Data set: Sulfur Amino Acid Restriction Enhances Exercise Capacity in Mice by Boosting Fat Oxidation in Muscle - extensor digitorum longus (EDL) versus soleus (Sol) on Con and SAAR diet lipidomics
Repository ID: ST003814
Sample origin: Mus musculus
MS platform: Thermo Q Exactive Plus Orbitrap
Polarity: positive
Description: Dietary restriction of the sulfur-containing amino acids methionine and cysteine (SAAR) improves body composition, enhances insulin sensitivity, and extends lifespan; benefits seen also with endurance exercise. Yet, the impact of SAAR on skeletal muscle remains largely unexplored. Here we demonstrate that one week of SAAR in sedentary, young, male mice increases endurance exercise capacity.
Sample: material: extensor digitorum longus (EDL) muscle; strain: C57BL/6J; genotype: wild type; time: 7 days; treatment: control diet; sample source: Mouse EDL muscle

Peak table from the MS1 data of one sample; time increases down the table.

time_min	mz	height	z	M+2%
20.63	858.791	9.7e5	1	-
20.63	884.806	8.9e5	1	-
20.63	758.569	6.1e5	-	-
20.63	934.821	5.5e5	1	-
20.63	921.790	3.2e5	-	-
20.65	908.863	2.1e6	1	20
20.65	594.655	1.0e6	1	-
20.65	857.756	6.5e5	1	-
20.65	577.628	5.9e5	1	-
20.68	551.503	7.5e5	1	-
20.68	692.634	4.3e5	1	-
20.68	924.859	2.5e5	1	-
20.70	860.807	2.0e6	1	20
20.70	579.535	1.4e6	1	-
20.70	910.818	9.4e5	1	26
20.70	950.874	6.0e5	1	32
20.70	966.848	2.3e5	-	-
20.72	942.848	1.9e6	1	-
20.72	883.771	1.8e6	1	22
20.72	609.673	4.1e5	-	-
20.72	877.987	3.8e5	-	-
20.72	920.845	2.9e5	-	-
20.72	935.845	2.6e5	-	-
20.72	992.885	2.2e5	-	-
20.75	577.519	1.4e6	1	-
20.75	886.821	5.9e5	-	-
20.79	605.550	2.0e6	1	11
20.79	976.890	6.4e5	1	-
20.79	969.861	4.9e5	1	-
20.79	903.965	4.8e5	-	-
20.82	909.787	2.1e6	1	-
20.82	960.860	3.8e5	-	-
20.84	925.761	2.4e5	-	-
20.84	632.569	2.4e5	-	-
20.86	808.775	8.3e5	1	-
